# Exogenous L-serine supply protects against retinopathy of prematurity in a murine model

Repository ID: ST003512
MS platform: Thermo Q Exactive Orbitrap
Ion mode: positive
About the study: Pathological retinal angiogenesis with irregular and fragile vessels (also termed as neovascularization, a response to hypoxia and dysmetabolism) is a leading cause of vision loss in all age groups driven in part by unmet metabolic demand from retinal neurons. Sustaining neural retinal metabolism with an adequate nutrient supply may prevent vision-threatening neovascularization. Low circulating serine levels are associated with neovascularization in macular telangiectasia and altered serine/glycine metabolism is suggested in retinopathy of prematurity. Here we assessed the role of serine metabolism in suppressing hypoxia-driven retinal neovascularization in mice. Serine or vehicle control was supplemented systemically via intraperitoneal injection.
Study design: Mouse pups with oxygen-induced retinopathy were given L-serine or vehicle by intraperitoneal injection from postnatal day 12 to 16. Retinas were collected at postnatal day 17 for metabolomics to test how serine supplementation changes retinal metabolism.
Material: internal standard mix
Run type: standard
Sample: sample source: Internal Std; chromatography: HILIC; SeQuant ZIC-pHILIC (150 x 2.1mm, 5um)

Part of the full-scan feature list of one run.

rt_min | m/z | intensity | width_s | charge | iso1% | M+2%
3.36 | 187.144 | 1.9e4 | 15 | - | - | -
3.36 | 181.158 | 1.8e4 | 5 | - | - | -
3.36 | 221.897 | 1.8e4 | 22 | - | - | -
3.36 | 227.163 | 1.7e4 | 13 | - | - | -
3.36 | 229.143 | 1.5e4 | 13 | - | - | -
3.36 | 201.111 | 1.5e4 | 15 | - | - | -
3.36 | 169.085 | 1.5e4 | 28 | - | - | -
3.36 | 156.102 | 1.4e4 | 57 | - | - | -
3.36 | 181.133 | 1.3e4 | 9 | - | - | -
3.36 | 131.085 | 1.3e4 | 19 | - | - | -
3.36 | 227.127 | 1.2e4 | 9 | - | - | -
3.36 | 139.075 | 1.2e4 | 25 | - | - | -
3.36 | 137.132 | 1.2e4 | 7 | - | - | -
3.36 | 217.973 | 1.2e4 | 8 | - | - | -
3.36 | 253.143 | 1.1e4 | 5 | - | - | -
3.36 | 168.101 | 1.0e4 | 15 | - | - | -
3.36 | 195.101 | 1.0e4 | 8 | - | - | -
3.36 | 237.148 | 9.9e3 | 11 | - | - | -
3.36 | 140.070 | 9.6e3 | 27 | - | - | -
3.36 | 211.143 | 8.3e3 | 13 | - | - | -
3.36 | 169.133 | 8.1e3 | 43 | - | - | -
3.36 | 234.911 | 7.6e3 | 12 | - | - | -
3.38 | 210.169 | 5.4e4 | 7 | - | - | -
3.38 | 212.164 | 5.1e4 | 5 | - | - | -
3.38 | 172.115 | 3.6e4 | 5 | - | - | -
3.38 | 166.021 | 3.4e4 | 15 | - | - | -
3.38 | 249.024 | 3.4e4 | 18 | - | - | -
3.38 | 90.018 | 3.2e4 | 5 | - | - | -
3.38 | 387.192 | 2.8e4 | 5 | - | - | -
3.38 | 185.117 | 2.8e4 | 13 | - | - | -
3.38 | 166.024 | 2.7e4 | 20 | - | - | -
3.38 | 190.057 | 2.4e4 | 21 | - | - | -
3.38 | 321.057 | 2.4e4 | 7 | - | - | -
3.38 | 197.117 | 2.2e4 | 8 | - | - | -
3.38 | 432.279 | 2.0e4 | 9 | - | - | -
3.38 | 303.915 | 2.0e4 | 4 | - | - | -
3.38 | 267.179 | 2.0e4 | 19 | - | - | -
3.38 | 180.101 | 1.9e4 | 15 | - | - | -
3.38 | 230.139 | 1.8e4 | 7 | - | - | -
3.38 | 224.987 | 1.6e4 | 245 | - | - | -
